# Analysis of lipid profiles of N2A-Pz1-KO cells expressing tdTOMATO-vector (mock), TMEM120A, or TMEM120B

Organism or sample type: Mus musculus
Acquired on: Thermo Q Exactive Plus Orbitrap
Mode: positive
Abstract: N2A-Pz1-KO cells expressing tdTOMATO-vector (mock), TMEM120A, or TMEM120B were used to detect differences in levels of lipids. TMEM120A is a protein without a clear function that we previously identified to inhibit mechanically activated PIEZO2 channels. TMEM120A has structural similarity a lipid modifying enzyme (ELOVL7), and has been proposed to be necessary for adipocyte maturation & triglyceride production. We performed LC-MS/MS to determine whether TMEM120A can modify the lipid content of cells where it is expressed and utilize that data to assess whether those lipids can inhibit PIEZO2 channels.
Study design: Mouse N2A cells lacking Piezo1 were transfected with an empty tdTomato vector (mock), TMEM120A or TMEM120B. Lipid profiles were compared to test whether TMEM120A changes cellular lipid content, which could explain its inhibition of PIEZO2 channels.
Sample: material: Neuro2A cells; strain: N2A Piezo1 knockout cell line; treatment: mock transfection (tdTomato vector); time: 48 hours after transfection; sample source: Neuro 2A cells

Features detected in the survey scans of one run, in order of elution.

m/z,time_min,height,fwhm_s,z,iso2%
1008.8343,15.90,2.3e5,17,1,-
409.3822,15.90,9.2e4,12,-,-
805.7097,15.90,8.6e4,11,-,-
862.7845,15.90,7.5e4,13,1,-
754.6911,15.91,3.8e5,11,1,-
798.6768,15.91,1.5e5,10,-,-
430.8876,15.91,9.1e4,117,-,-
562.5246,15.92,1.2e5,9,-,-
539.5392,15.93,3.4e5,10,1,-
576.5707,15.93,2.3e5,12,-,-
584.5971,15.94,1.3e5,10,1,-
561.5210,15.94,2.8e5,10,-,-
896.7897,15.95,2.9e5,13,1,-
538.5552,15.95,1.7e5,13,1,-
521.5286,15.95,1.1e5,11,1,-
797.6616,15.96,1.1e5,11,-,-
577.5740,15.96,1.0e5,11,-,-
856.7951,15.97,3.8e5,10,1,16
908.7903,15.97,9.3e4,12,1,-
922.7687,15.97,8.7e4,16,-,-
654.6385,15.98,1.2e5,15,-,-
587.5359,15.99,9.4e4,9,1,-
785.6621,16.00,7.4e4,10,1,-
818.7219,16.00,5.1e5,12,1,-
882.8105,16.00,3.3e5,11,-,-
608.5967,16.00,1.7e5,9,1,-
650.7165,16.00,7.6e4,14,1,-
564.5707,16.01,2.7e5,11,1,-
908.8260,16.01,1.0e5,25,1,-
547.5442,16.01,7.4e4,11,-,-
602.5862,16.02,7.8e4,10,-,-
887.7658,16.02,7.4e4,10,-,-
883.8140,16.03,2.1e5,11,-,-
840.7638,16.04,3.0e5,10,1,-
875.8526,16.04,7.4e4,9,1,-
797.7362,16.05,1.1e5,12,-,-
838.7845,16.06,2.2e5,10,-,-
1006.8164,16.06,1.1e5,20,1,-
868.7377,16.06,9.5e4,10,1,-
806.7219,16.06,6.6e5,11,1,13
773.6617,16.06,2.9e5,10,1,-
924.8570,16.06,9.4e4,10,-,-
570.5812,16.07,1.5e5,11,1,-
680.5967,16.07,1.0e5,11,-,-
1033.8356,16.07,8.9e4,21,-,-
754.7275,16.08,3.5e5,10,1,20
885.6718,16.08,2.4e5,10,1,-
864.6934,16.08,9.6e4,11,-,-
785.6982,16.08,9.5e4,12,-,-
896.7114,16.08,8.4e4,11,-,-
898.7693,16.09,5.0e5,13,1,21
866.7795,16.09,2.1e5,11,1,-
894.7532,16.09,1.2e5,20,1,-
1037.8686,16.09,1.0e5,20,-,-
964.8101,16.09,9.1e4,10,1,-
759.6829,16.09,7.5e4,11,1,-
780.7427,16.10,5.7e5,12,1,14
839.7877,16.10,1.3e5,10,1,-
852.8004,16.11,2.4e5,13,1,20
908.7476,16.11,1.7e5,10,1,23
1032.8323,16.11,1.2e5,25,-,-
863.6899,16.12,1.7e5,9,-,-
799.6772,16.13,4.2e5,11,1,16
864.8001,16.13,2.7e5,11,1,-
832.7373,16.13,2.5e5,14,1,-
823.7568,16.13,1.7e5,10,-,-
695.6900,16.13,1.5e5,11,-,-
688.5864,16.13,5.6e5,13,1,12
924.7848,16.13,3.3e5,13,1,-
778.7062,16.13,2.6e5,10,-,-
878.8159,16.13,2.6e5,15,1,-
722.6435,16.13,1.7e5,11,1,15
762.6028,16.13,1.1e5,13,-,-
897.7721,16.14,2.4e5,17,-,-
806.7581,16.14,2.2e5,12,-,-
844.7373,16.14,2.0e5,14,1,-
700.5710,16.14,8.2e4,10,-,-
552.5708,16.15,3.3e5,10,1,-
764.6905,16.15,2.9e5,11,-,-
950.7980,16.15,2.0e5,13,1,23
1055.8988,16.15,1.0e5,12,1,-
557.5261,16.15,7.2e4,9,-,-
535.5442,16.16,1.6e5,10,1,-
779.7096,16.16,1.5e5,10,-,-
668.6533,16.16,7.7e4,12,-,-
578.5863,16.17,5.8e5,10,1,-
699.5674,16.17,1.2e5,11,-,-
896.7689,16.18,3.7e5,19,-,-
738.6020,16.19,4.5e5,11,1,15
409.3821,16.19,2.8e5,11,1,-
765.6939,16.19,1.6e5,10,-,-
712.7167,16.19,1.6e5,10,1,-
1036.8654,16.19,1.4e5,21,-,-
891.8188,16.19,1.0e5,11,-,-
825.6928,16.19,2.8e5,12,1,-
561.5598,16.19,1.2e5,10,-,-
583.5416,16.19,8.1e4,9,1,-
856.7586,16.20,2.9e5,15,-,-
904.8313,16.20,1.4e5,16,-,-
870.7537,16.21,2.0e5,12,1,-
